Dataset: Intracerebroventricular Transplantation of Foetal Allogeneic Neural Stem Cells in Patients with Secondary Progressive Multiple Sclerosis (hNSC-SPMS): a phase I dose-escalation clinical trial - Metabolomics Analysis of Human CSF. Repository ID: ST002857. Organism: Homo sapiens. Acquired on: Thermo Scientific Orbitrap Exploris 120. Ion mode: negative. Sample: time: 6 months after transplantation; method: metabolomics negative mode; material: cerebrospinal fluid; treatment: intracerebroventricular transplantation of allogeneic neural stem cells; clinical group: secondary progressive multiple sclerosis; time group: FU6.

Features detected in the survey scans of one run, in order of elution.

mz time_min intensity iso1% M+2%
165.0557 1.81 1.6e5 - -
287.1500 1.81 1.3e5 - -
183.1027 1.81 3.8e5 11 -
213.1132 1.81 9.5e4 - -
275.1500 1.81 8.6e4 - -
214.1449 1.82 4.3e5 - -
192.0826 1.82 2.3e5 - -
203.1289 1.82 7.1e4 - -
236.0962 1.82 6.1e5 - -
234.0643 1.82 1.6e5 - -
417.2131 1.82 1.5e5 - -
227.1289 1.82 1.3e5 - -
239.1288 1.82 1.1e5 - -
269.1395 1.82 9.6e4 - -
257.1395 1.82 9.3e4 - -
87.0452 1.82 9.0e4 - -
211.0972 1.82 6.2e4 - -
241.0725 1.82 7.7e5 29 -
148.0404 1.82 5.7e5 - -
301.1657 1.82 4.7e5 - -
245.1394 1.82 2.9e5 - -
263.0597 1.82 1.2e5 - -
193.0902 1.82 6.4e4 - -
127.0401 1.82 6.1e4 - -
225.0076 1.83 1.3e6 - -
253.1445 1.83 8.9e5 14 -
229.1445 1.83 6.0e5 - -
249.0779 1.83 4.7e5 - -
149.0608 1.83 3.7e5 - -
115.0765 1.83 3.7e5 - -
278.9949 1.83 3.4e5 - -
173.1183 1.83 3.1e5 - -
226.0072 1.83 1.7e5 - -
359.1711 1.83 1.5e5 - -
519.1493 1.83 1.5e5 - -
280.9919 1.83 1.2e5 - -
289.1657 1.83 1.1e5 - -
243.1238 1.83 7.6e4 - -
299.1864 1.83 6.9e4 - -
431.2287 1.83 6.5e5 - -
497.1675 1.83 4.5e5 25 -
215.0331 1.83 1.3e5 - -
235.1008 1.83 1.1e5 - -
228.1605 1.84 8.4e5 - -
255.0878 1.84 6.0e5 24 -
162.0456 1.84 4.2e5 - -
180.0561 1.84 3.6e5 - -
163.0252 1.84 2.7e5 - -
241.1445 1.84 1.8e5 - -
185.0819 1.84 1.6e5 - -
303.1450 1.84 1.2e5 - -
197.1183 1.84 9.5e4 - -
207.1027 1.84 9.2e4 - -
207.0513 1.84 8.6e4 - -
259.1914 1.84 6.1e4 - -
175.0796 1.84 1.6e5 - -
91.0220 1.84 1.6e5 - -
219.0878 1.84 1.3e5 - -
157.0690 1.84 1.2e5 - -
73.0295 1.84 1.1e5 - -
193.0870 1.84 7.9e4 - -
239.0234 1.84 7.5e4 - -
213.0256 1.85 1.2e6 - -
167.0201 1.85 1.0e6 - -
285.1344 1.85 8.2e5 12 -
228.0408 1.85 4.7e5 - -
94.9806 1.85 1.2e5 - -
209.0820 1.85 1.1e5 - -
357.0140 1.85 7.8e4 - -
507.1215 1.85 1.4e5 - -
321.0684 1.85 1.2e5 - -
136.8631 1.85 9.2e4 - -
177.0950 1.85 8.6e4 - -
377.0760 1.85 7.7e4 - -
287.1137 1.85 7.0e4 - -
525.2192 1.85 6.7e4 - -
80.0016 1.85 6.2e4 - -
259.1551 1.85 6.2e4 - -
243.1601 1.86 1.2e6 - -
225.0076 1.86 2.9e5 - -
249.1529 1.86 2.3e5 - -
211.0612 1.86 1.3e5 - -
143.0714 1.86 1.1e5 - -
155.0826 1.86 8.4e4 - -
93.0013 1.86 8.3e4 - -
269.1032 1.86 6.6e4 - -
380.0506 1.86 6.1e4 - -
300.0435 1.86 2.7e5 19 -
353.0316 1.86 1.6e5 - -
355.0184 1.86 1.3e5 - -
242.0740 1.86 1.3e5 - -
211.1339 1.86 1.2e5 - -
355.0286 1.86 8.1e4 - -
113.0245 1.86 7.6e4 - -
163.0765 1.86 6.6e4 - -
122.0246 1.86 6.3e4 - -
91.0220 1.87 2.1e5 - -
377.0217 1.87 1.7e5 - -
201.1132 1.87 1.7e5 - -
356.0162 1.87 1.2e5 - -
241.1080 1.87 1.1e5 - -
381.0475 1.87 9.6e4 - -
223.1007 1.87 8.3e4 - -
329.1094 1.87 6.1e4 - -
343.1397 1.87 6.0e4 - -
185.1183 1.87 9.1e5 9 -
300.1023 1.87 7.2e5 27 -
175.0616 1.87 6.4e5 - -
286.0826 1.87 3.7e5 21 -
297.1343 1.87 1.6e5 - -
357.1555 1.87 9.6e4 - -
267.1602 1.87 8.5e4 - -
319.1400 1.87 6.5e4 - -
303.1814 1.87 6.4e4 - -
131.0350 1.87 6.0e4 - -
124.0404 1.87 6.3e4 - -
209.1116 1.87 6.1e4 - -
149.0096 1.88 3.8e5 - -
117.9287 1.88 3.3e5 - -
339.0028 1.88 2.0e5 34 -
222.0666 1.88 9.8e4 - -
291.1449 1.88 9.1e4 - -
249.1165 1.88 6.8e4 - -
360.0649 1.88 6.0e4 - -
221.0671 1.88 8.6e5 10 -
300.0982 1.88 8.0e5 25 7
301.0957 1.88 6.7e5 8 -
443.1415 1.88 5.3e5 - -
121.0295 1.88 3.3e5 - -
201.1496 1.88 2.8e5 - -
283.1551 1.88 9.3e4 - -
367.0318 1.88 9.0e4 - -
277.0752 1.88 8.3e4 - -
342.0006 1.88 6.7e4 - -
381.1018 1.88 6.0e4 - -
267.0725 1.89 1.5e5 - -
338.0602 1.89 1.4e5 - -
237.1167 1.89 1.2e5 - -
264.1580 1.89 9.5e4 - -
327.1636 1.89 8.4e4 - -
271.1552 1.89 8.1e4 - -
339.1634 1.89 7.6e4 - -
147.0187 1.89 6.6e4 - -
307.1039 1.89 1.2e6 - -
129.0921 1.89 7.6e5 - -
225.0076 1.89 6.5e5 - -
161.1003 1.89 5.6e5 - -
297.0751 1.89 5.2e5 - -
262.0979 1.89 2.9e5 - -
263.0952 1.89 2.2e5 - -
91.0220 1.89 2.0e5 - -
310.1637 1.89 1.7e5 - -
324.1793 1.89 1.4e5 - -
482.2611 1.89 1.4e5 - -
141.0921 1.89 1.3e5 - -
162.0197 1.89 8.1e4 - -
68.9958 1.89 6.8e4 - -
403.2338 1.89 6.3e4 - -
278.1530 1.89 6.1e4 - -
308.1033 1.89 6.0e4 - -
276.0538 1.90 3.7e5 - -
302.0733 1.90 3.6e5 - -
103.0401 1.90 3.4e5 - -
278.0507 1.90 1.4e5 - -
259.0827 1.90 8.9e4 - -
223.0639 1.90 7.9e4 - -
225.1496 1.90 3.9e5 - -
321.0808 1.90 2.7e5 - -
320.1901 1.90 2.0e5 - -
281.0882 1.90 1.6e5 - -
99.0452 1.90 9.0e4 - -
233.0461 1.90 8.6e4 - -
155.0714 1.90 8.0e4 - -
387.2024 1.90 7.8e4 - -
227.1653 1.90 7.2e4 - -
122.0246 1.90 6.8e4 - -
317.1607 1.90 6.2e4 - -
215.0925 1.90 6.1e4 - -
253.1445 1.91 3.1e5 - -
587.3074 1.91 1.2e5 - -
279.0481 1.91 1.0e5 - -
209.1548 1.91 8.2e4 - -
113.0608 1.91 6.8e4 - -
521.1372 1.91 2.7e5 - -
199.1340 1.91 2.4e5 - -
93.0207 1.91 1.4e5 - -
329.1607 1.91 7.0e4 - -
403.3065 1.91 6.9e4 - -
366.1631 1.91 6.5e4 - -
156.9123 1.91 6.3e4 - -
80.9168 1.92 4.4e5 - -
136.0166 1.92 2.2e5 - -
297.0653 1.92 9.0e4 - -
295.1375 1.92 7.9e4 - -
118.9695 1.92 6.6e4 - -
104.9539 1.92 6.3e4 - -
182.9886 1.92 3.3e5 - -
243.1602 1.92 3.1e5 - -
135.0452 1.92 2.8e5 - -
194.9058 1.92 1.3e5 - -
